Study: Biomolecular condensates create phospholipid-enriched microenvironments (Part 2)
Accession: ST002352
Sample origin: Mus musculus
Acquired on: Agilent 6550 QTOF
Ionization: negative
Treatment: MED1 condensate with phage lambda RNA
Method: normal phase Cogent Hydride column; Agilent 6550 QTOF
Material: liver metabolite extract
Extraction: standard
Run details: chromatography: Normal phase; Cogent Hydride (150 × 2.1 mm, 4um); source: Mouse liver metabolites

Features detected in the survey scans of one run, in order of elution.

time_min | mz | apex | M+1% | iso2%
8.23 | 393.012 | 3.8e4 | - | -
8.25 | 282.021 | 3.2e4 | - | -
8.25 | 684.051 | 3.0e4 | - | -
8.28 | 895.092 | 2.6e4 | - | -
8.30 | 173.009 | 3.6e4 | - | -
8.31 | 352.052 | 4.0e4 | - | -
8.31 | 145.540 | 3.2e4 | - | -
8.40 | 650.057 | 3.0e4 | - | -
8.41 | 168.991 | 2.5e4 | - | -
8.41 | 118.994 | 2.5e4 | - | -
8.43 | 123.044 | 4.9e4 | - | -
8.49 | 229.012 | 2.9e4 | - | -
8.49 | 282.065 | 2.7e4 | - | -
8.54 | 190.036 | 4.1e4 | - | -
8.54 | 127.076 | 2.6e4 | - | -
8.58 | 148.044 | 4.2e4 | - | -
8.58 | 784.149 | 2.4e4 | - | -
8.61 | 268.050 | 4.0e4 | - | -
8.61 | 314.971 | 3.5e4 | - | -
8.61 | 89.024 | 3.4e4 | - | -
8.61 | 235.993 | 3.1e4 | - | -
8.61 | 226.076 | 2.1e4 | - | -
8.63 | 313.065 | 4.3e4 | - | -
8.63 | 71.014 | 3.0e4 | - | -
8.64 | 560.078 | 2.5e4 | - | -
8.66 | 389.051 | 4.3e4 | - | -
8.66 | 417.073 | 4.1e4 | - | -
8.66 | 253.039 | 2.9e4 | - | -
8.68 | 325.034 | 4.6e4 | - | -
8.68 | 170.992 | 2.5e4 | - | -
8.68 | 194.990 | 2.4e4 | - | -
8.69 | 251.004 | 3.7e4 | - | -
8.69 | 60.993 | 2.6e4 | - | -
8.71 | 252.998 | 2.3e4 | - | -
8.71 | 607.133 | 2.0e4 | - | -
8.73 | 289.273 | 3.1e4 | - | -
8.73 | 276.994 | 1.8e4 | - | -
8.74 | 640.139 | 3.5e4 | - | -
8.74 | 209.024 | 2.5e4 | - | -
8.74 | 165.040 | 2.5e4 | - | -
8.74 | 249.977 | 2.2e4 | - | -
8.76 | 195.906 | 3.3e4 | - | -
8.76 | 370.060 | 2.2e4 | - | -
8.79 | 99.009 | 4.0e4 | - | -
8.79 | 372.014 | 2.1e4 | - | -
8.81 | 560.827 | 3.8e4 | 67 | -
8.81 | 188.982 | 3.7e4 | - | -
8.81 | 1034.992 | 3.4e4 | - | -
8.81 | 138.985 | 3.1e4 | - | -
8.81 | 130.993 | 2.3e4 | - | -
8.83 | 890.591 | 4.9e4 | 53 | -
8.83 | 892.605 | 4.1e4 | - | -
8.83 | 561.834 | 3.9e4 | 63 | -
8.83 | 162.983 | 3.7e4 | - | -
8.83 | 289.960 | 2.9e4 | - | -
8.86 | 146.046 | 3.5e4 | - | -
8.86 | 346.126 | 3.2e4 | - | -
8.88 | 220.989 | 2.2e4 | - | -
8.89 | 94.995 | 3.4e4 | - | -
8.89 | 951.606 | 2.2e4 | - | -
8.91 | 144.994 | 4.5e4 | - | -
8.91 | 61.988 | 3.0e4 | - | -
8.91 | 117.928 | 2.4e4 | - | -
8.91 | 261.073 | 2.4e4 | - | -
8.91 | 293.177 | 2.3e4 | - | -
8.93 | 938.600 | 2.6e4 | 93 | -
8.94 | 373.010 | 2.5e4 | - | -
8.96 | 534.812 | 4.8e4 | 64 | -
8.96 | 60.017 | 4.4e4 | - | -
8.96 | 382.101 | 3.8e4 | - | -
8.96 | 235.087 | 2.5e4 | - | -
8.96 | 226.996 | 2.0e4 | - | -
8.97 | 276.047 | 3.4e4 | - | -
8.99 | 196.978 | 3.3e4 | - | -
9.01 | 129.019 | 3.4e4 | - | -
9.01 | 173.007 | 2.6e4 | - | -
9.03 | 354.056 | 3.5e4 | - | -
9.06 | 276.995 | 2.0e4 | - | -
9.07 | 68.996 | 4.2e4 | - | -
9.07 | 522.815 | 2.6e4 | 93 | -
9.09 | 378.097 | 3.7e4 | - | -
9.09 | 323.032 | 2.1e4 | - | -
9.11 | 525.143 | 5.2e4 | - | -
9.11 | 174.089 | 4.7e4 | - | -
9.11 | 814.560 | 4.4e4 | 46 | -
9.11 | 354.047 | 2.5e4 | - | -
9.11 | 244.058 | 2.1e4 | - | -
9.11 | 902.601 | 2.0e4 | 102 | -
9.12 | 657.310 | 2.8e4 | 68 | -
9.12 | 610.802 | 1.5e4 | - | -
9.14 | 170.046 | 4.3e4 | - | -
9.14 | 854.522 | 4.1e4 | 42 | -
9.14 | 300.023 | 1.6e4 | - | -
9.16 | 144.067 | 3.9e4 | - | -
9.16 | 326.993 | 1.6e4 | - | -
9.16 | 856.534 | 1.5e4 | - | -
9.17 | 420.003 | 4.2e4 | - | -
9.17 | 159.067 | 1.3e4 | - | -
9.19 | 438.013 | 5.0e4 | 26 | -
9.19 | 283.264 | 3.7e4 | - | -
9.19 | 790.559 | 2.3e4 | - | -
9.19 | 402.001 | 1.2e4 | - | -
9.19 | 44.997 | 1.0e4 | - | -
9.21 | 613.140 | 2.4e4 | - | -
9.21 | 792.574 | 2.1e4 | - | -
9.21 | 146.989 | 1.1e4 | - | -
9.22 | 161.045 | 1.9e4 | - | -
9.22 | 39.004 | 1.7e4 | - | -
9.22 | 404.045 | 1.3e4 | - | -
9.22 | 596.021 | 1.1e4 | - | -
9.22 | 147.030 | 8.1e3 | - | -
9.24 | 255.233 | 3.2e4 | - | -
9.24 | 88.040 | 3.1e4 | - | -
9.24 | 270.066 | 2.3e4 | - | -
9.24 | 227.041 | 1.3e4 | - | -
9.24 | 178.072 | 1.1e4 | - | -
9.24 | 156.030 | 1.1e4 | - | -
9.24 | 371.869 | 9.1e3 | - | -
9.26 | 330.076 | 3.0e4 | - | -
9.26 | 428.039 | 1.1e4 | - | -
9.26 | 230.990 | 1.1e4 | - | -
9.26 | 306.000 | 1.1e4 | - | -
9.26 | 267.010 | 1.1e4 | - | -
9.26 | 352.858 | 9.0e3 | - | -
9.26 | 112.938 | 8.8e3 | - | -
9.26 | 280.993 | 8.7e3 | - | -
9.27 | 319.008 | 3.7e4 | - | -
9.27 | 384.995 | 9.3e3 | - | -
9.29 | 290.036 | 4.0e4 | - | -
9.29 | 202.073 | 2.7e4 | - | -
9.29 | 321.000 | 1.9e4 | - | -
9.29 | 302.996 | 1.6e4 | - | -
9.29 | 664.115 | 1.4e4 | - | -
9.29 | 348.905 | 1.1e4 | - | -
9.29 | 99.009 | 1.1e4 | - | -
9.29 | 171.139 | 9.7e3 | - | -
9.29 | 101.934 | 9.3e3 | - | -
9.29 | 307.001 | 9.2e3 | - | -
9.31 | 229.045 | 2.9e4 | - | -
9.31 | 212.060 | 1.7e4 | - | -
9.31 | 266.931 | 1.7e4 | - | -
9.31 | 418.076 | 1.4e4 | - | -
9.31 | 185.057 | 1.2e4 | - | -
9.31 | 408.998 | 1.1e4 | - | -
9.31 | 372.867 | 9.2e3 | - | -
9.31 | 304.997 | 9.1e3 | - | -
9.31 | 157.124 | 8.0e3 | - | -
9.32 | 253.915 | 2.9e4 | - | -
9.32 | 270.988 | 1.6e4 | - | -
9.32 | 234.994 | 1.5e4 | - | -
9.32 | 119.035 | 1.3e4 | - | -
9.32 | 406.089 | 1.1e4 | - | -
9.32 | 337.050 | 1.0e4 | - | -
9.32 | 403.004 | 9.7e3 | - | -
9.32 | 711.006 | 9.2e3 | - | -
9.32 | 204.994 | 8.4e3 | - | -
9.34 | 244.988 | 2.3e4 | - | -
9.34 | 564.919 | 1.6e4 | - | -
9.34 | 392.952 | 1.5e4 | - | -
9.34 | 352.052 | 1.3e4 | - | -
9.34 | 431.011 | 1.1e4 | - | -
9.34 | 566.916 | 1.0e4 | - | -
9.34 | 707.010 | 9.3e3 | - | -
9.34 | 114.934 | 9.1e3 | - | -
9.36 | 175.995 | 2.3e4 | - | -
9.36 | 176.997 | 2.0e4 | - | -
9.36 | 309.000 | 1.5e4 | - | -
9.36 | 376.991 | 1.4e4 | - | -
9.36 | 210.006 | 1.1e4 | - | -
9.36 | 430.836 | 8.9e3 | - | -
9.37 | 351.104 | 2.6e4 | - | -
9.37 | 822.130 | 1.4e4 | - | -
9.37 | 238.982 | 1.3e4 | - | -
9.37 | 649.072 | 1.2e4 | - | -
9.37 | 469.013 | 1.2e4 | - | -
9.37 | 325.185 | 7.7e3 | - | -
9.39 | 645.082 | 2.3e4 | - | -
9.39 | 647.076 | 1.6e4 | - | -
9.39 | 702.016 | 9.4e3 | - | -
9.39 | 182.996 | 9.0e3 | - | -
9.40 | 449.017 | 3.2e4 | 30 | -
9.40 | 566.092 | 2.7e4 | - | -
9.40 | 703.010 | 1.5e4 | - | -
9.40 | 705.008 | 1.2e4 | - | -
9.40 | 491.004 | 8.6e3 | - | -
9.42 | 156.928 | 2.2e4 | - | -
9.42 | 202.998 | 1.2e4 | - | -
9.42 | 568.049 | 1.0e4 | - | -
9.44 | 308.099 | 4.2e4 | - | -
9.44 | 467.026 | 3.9e4 | - | -
9.44 | 330.894 | 1.7e4 | - | -
9.44 | 354.056 | 1.0e4 | - | -
9.46 | 352.062 | 4.3e4 | - | -
9.46 | 254.913 | 3.3e4 | - | -
9.46 | 97.960 | 2.3e4 | - | -
9.46 | 272.055 | 1.6e4 | - | -
9.46 | 196.904 | 1.5e4 | - | -
9.46 | 431.009 | 1.3e4 | - | -
9.46 | 1045.023 | 1.2e4 | - | -
9.46 | 136.992 | 1.2e4 | - | -
9.46 | 230.988 | 1.1e4 | - | -
9.46 | 643.088 | 9.8e3 | - | -
9.46 | 374.899 | 9.2e3 | - | -
9.47 | 699.009 | 2.5e4 | 43 | 78
9.47 | 610.075 | 2.1e4 | - | -
9.47 | 393.012 | 1.5e4 | - | -
9.47 | 259.130 | 1.4e4 | - | -
9.47 | 413.017 | 1.0e4 | - | -
9.49 | 156.003 | 2.1e4 | - | -
9.49 | 732.973 | 1.3e4 | - | -
9.49 | 92.996 | 1.2e4 | - | -
9.49 | 424.988 | 1.2e4 | - | -
9.49 | 302.009 | 1.0e4 | - | -
9.49 | 269.080 | 9.9e3 | - | -
9.49 | 305.005 | 9.7e3 | - | -
9.49 | 980.020 | 9.2e3 | - | -
9.51 | 661.066 | 1.4e4 | - | -
9.51 | 734.971 | 1.3e4 | - | -
9.51 | 719.001 | 1.2e4 | - | -
9.51 | 426.989 | 1.1e4 | - | -
9.51 | 643.025 | 9.7e3 | - | -
9.52 | 368.991 | 3.9e4 | - | -
9.52 | 386.957 | 3.6e4 | - | -
9.52 | 604.066 | 1.6e4 | - | -
9.52 | 607.132 | 1.6e4 | - | -
9.52 | 572.076 | 1.6e4 | - | -
9.52 | 266.072 | 1.2e4 | - | -
9.52 | 260.089 | 1.1e4 | - | -
9.52 | 636.040 | 1.0e4 | - | -
9.54 | 154.949 | 4.4e4 | - | -
9.54 | 94.981 | 3.2e4 | - | -
9.54 | 173.959 | 3.1e4 | - | -
9.54 | 242.987 | 2.9e4 | - | -
9.54 | 606.073 | 2.8e4 | - | -
9.54 | 370.986 | 2.2e4 | - | -
9.54 | 202.946 | 1.7e4 | - | -
9.54 | 717.001 | 1.4e4 | - | -
9.55 | 632.086 | 1.7e4 | - | -
9.55 | 275.052 | 1.7e4 | - | -
9.55 | 252.015 | 1.7e4 | - | -
9.55 | 353.055 | 1.3e4 | - | -
9.55 | 562.919 | 1.0e4 | - | -
9.57 | 176.057 | 2.1e4 | - | -
9.57 | 330.094 | 2.0e4 | - | -
9.57 | 395.088 | 1.8e4 | - | -
9.57 | 294.985 | 1.5e4 | - | -
9.57 | 180.991 | 1.4e4 | - | -
9.57 | 192.912 | 1.2e4 | - | -
9.59 | 542.951 | 4.2e4 | - | -
9.59 | 235.046 | 3.7e4 | - | -
9.59 | 306.962 | 2.3e4 | - | -
9.59 | 331.072 | 2.3e4 | - | -
9.59 | 317.037 | 2.0e4 | - | -
9.59 | 544.948 | 1.9e4 | - | -
9.59 | 306.908 | 1.7e4 | - | -
9.59 | 396.865 | 1.4e4 | - | -
9.59 | 235.923 | 1.3e4 | - | -
9.59 | 131.043 | 1.2e4 | - | -
9.60 | 373.009 | 2.4e4 | - | -
9.60 | 335.902 | 1.7e4 | - | -
9.60 | 290.100 | 1.2e4 | - | -
9.62 | 312.900 | 4.6e4 | - | -
9.62 | 186.975 | 4.4e4 | - | -
9.62 | 350.915 | 3.8e4 | - | -
9.62 | 333.038 | 3.2e4 | - | -
9.62 | 157.062 | 3.1e4 | - | -
9.62 | 247.941 | 2.7e4 | - | -
9.62 | 293.177 | 2.1e4 | - | -
9.62 | 258.922 | 2.1e4 | - | -
9.62 | 352.858 | 1.9e4 | - | -
9.62 | 338.008 | 1.8e4 | - | -
9.62 | 474.843 | 1.5e4 | - | -
9.62 | 447.032 | 1.5e4 | - | -
9.62 | 243.088 | 1.5e4 | - | -
9.62 | 324.918 | 1.4e4 | - | -
9.62 | 208.935 | 1.4e4 | - | -
9.62 | 272.884 | 1.3e4 | - | -
9.62 | 331.027 | 1.3e4 | - | -
9.62 | 320.990 | 1.2e4 | - | -
9.64 | 313.064 | 3.0e4 | - | -
9.64 | 430.835 | 2.5e4 | - | -
9.64 | 123.043 | 1.6e4 | - | -
9.64 | 74.024 | 1.4e4 | - | -
9.64 | 435.084 | 1.2e4 | - | -
9.64 | 369.999 | 1.2e4 | - | -
9.65 | 260.957 | 1.9e4 | - | -
9.65 | 195.051 | 1.3e4 | - | -
9.67 | 169.018 | 4.0e4 | - | -
9.72 | 365.065 | 4.5e4 | - | -
9.74 | 274.077 | 2.5e4 | - | -
9.74 | 659.079 | 2.3e4 | - | -
9.74 | 407.019 | 2.0e4 | - | -
9.79 | 152.535 | 5.0e4 | - | -
9.79 | 366.044 | 4.2e4 | - | -
9.79 | 205.036 | 3.8e4 | - | -
9.79 | 288.066 | 3.2e4 | - | -
9.80 | 326.992 | 1.5e4 | - | -
9.82 | 651.115 | 4.1e4 | - | -
9.82 | 635.142 | 3.6e4 | - | -
9.84 | 189.041 | 1.6e4 | - | -
9.85 | 328.058 | 2.6e4 | - | -
9.85 | 171.073 | 1.6e4 | - | -
9.87 | 294.994 | 5.0e4 | - | -
9.87 | 293.892 | 3.6e4 | - | -
9.87 | 173.006 | 3.5e4 | - | -
9.87 | 294.890 | 2.7e4 | - | -
9.87 | 502.929 | 2.6e4 | - | -
9.87 | 336.050 | 2.3e4 | - | -
9.87 | 361.001 | 2.0e4 | - | -
9.87 | 321.039 | 2.0e4 | - | -
9.87 | 194.990 | 1.8e4 | - | -
9.87 | 322.036 | 1.7e4 | - | -
9.87 | 117.927 | 1.6e4 | - | -
9.87 | 173.959 | 1.5e4 | - | -
9.87 | 156.999 | 1.5e4 | - | -
9.87 | 192.992 | 1.5e4 | - | -
9.88 | 250.988 | 2.9e4 | - | -
9.88 | 176.935 | 2.5e4 | - | -
9.88 | 175.938 | 1.9e4 | - | -
9.90 | 203.068 | 4.5e4 | - | -
9.92 | 252.915 | 3.5e4 | - | -
9.92 | 636.122 | 2.7e4 | - | -
9.94 | 102.056 | 4.6e4 | - | -
9.94 | 447.036 | 2.6e4 | - | -
9.95 | 294.092 | 4.5e4 | - | -
9.95 | 329.039 | 4.1e4 | - | -
9.97 | 289.274 | 4.4e4 | - | -
9.97 | 621.133 | 4.2e4 | - | -
9.97 | 605.157 | 3.1e4 | - | -
9.97 | 271.057 | 3.1e4 | - | -
9.97 | 313.065 | 3.0e4 | - | -
9.98 | 357.089 | 4.7e4 | - | -
9.98 | 123.044 | 3.1e4 | - | -
9.98 | 435.068 | 2.9e4 | - | -
10.00 | 104.035 | 3.7e4 | - | -
10.02 | 620.150 | 4.6e4 | - | -
10.03 | 604.176 | 3.0e4 | - | -
10.05 | 638.109 | 3.1e4 | - | -
10.07 | 603.187 | 4.4e4 | - | -
10.07 | 761.581 | 2.3e4 | - | -
10.08 | 202.120 | 3.5e4 | - | -
10.08 | 328.055 | 2.3e4 | - | -
10.10 | 272.089 | 3.5e4 | - | -
10.13 | 288.122 | 5.1e4 | - | -
10.15 | 314.996 | 4.0e4 | - | -
10.15 | 634.128 | 3.5e4 | - | -
10.15 | 184.028 | 3.3e4 | - | -
10.17 | 203.068 | 3.3e4 | - | -
10.18 | 252.915 | 2.6e4 | - | -
10.18 | 190.036 | 2.4e4 | - | -
10.20 | 233.925 | 2.8e4 | - | -
10.20 | 292.946 | 2.7e4 | - | -
10.20 | 234.922 | 2.6e4 | - | -
10.20 | 310.902 | 2.4e4 | - | -
10.20 | 218.078 | 2.3e4 | - | -
10.22 | 176.942 | 5.0e4 | - | -
10.23 | 329.038 | 2.9e4 | - | -
10.25 | 433.012 | 5.0e4 | - | -
10.25 | 418.965 | 3.5e4 | - | -
10.27 | 123.044 | 4.9e4 | - | -
10.30 | 639.093 | 3.6e4 | - | -
10.45 | 203.104 | 3.4e4 | - | -
10.58 | 428.705 | 4.8e4 | - | -
10.58 | 626.346 | 3.9e4 | - | -
10.60 | 554.346 | 3.8e4 | - | -
10.60 | 100.934 | 3.6e4 | - | -
10.63 | 232.925 | 4.6e4 | - | -
10.63 | 352.052 | 3.3e4 | - | -
10.65 | 335.047 | 2.8e4 | - | -
10.66 | 60.017 | 2.9e4 | - | -
10.68 | 1106.537 | 4.2e4 | - | -
10.68 | 238.892 | 3.0e4 | - | -
10.74 | 578.347 | 3.7e4 | - | -
10.76 | 404.705 | 4.9e4 | - | -
10.78 | 1102.506 | 3.7e4 | - | -
10.88 | 622.125 | 3.4e4 | - | -
10.91 | 164.012 | 3.8e4 | - | -
10.91 | 238.892 | 3.7e4 | - | -
10.99 | 248.097 | 3.2e4 | - | -
11.04 | 203.104 | 4.6e4 | - | -
11.04 | 145.541 | 3.8e4 | - | -
11.13 | 238.892 | 4.6e4 | - | -
11.18 | 445.033 | 5.0e4 | - | -
11.19 | 289.035 | 4.0e4 | - | -
11.21 | 78.959 | 3.5e4 | - | -
11.34 | 477.076 | 4.9e4 | - | -
11.44 | 262.069 | 4.4e4 | - | -
11.44 | 130.945 | 4.3e4 | - | -
11.46 | 145.540 | 3.4e4 | - | -
11.46 | 100.934 | 2.9e4 | - | -
11.47 | 141.067 | 3.2e4 | - | -
11.52 | 306.071 | 3.1e4 | - | -
11.56 | 335.047 | 3.3e4 | - | -
11.62 | 718.112 | 3.5e4 | - | -
11.65 | 317.923 | 3.4e4 | - | -
11.67 | 158.993 | 3.8e4 | - | -
11.69 | 175.073 | 4.2e4 | - | -
11.69 | 141.017 | 4.1e4 | - | -
11.69 | 722.234 | 2.2e4 | - | -
11.71 | 188.973 | 5.0e4 | - | -
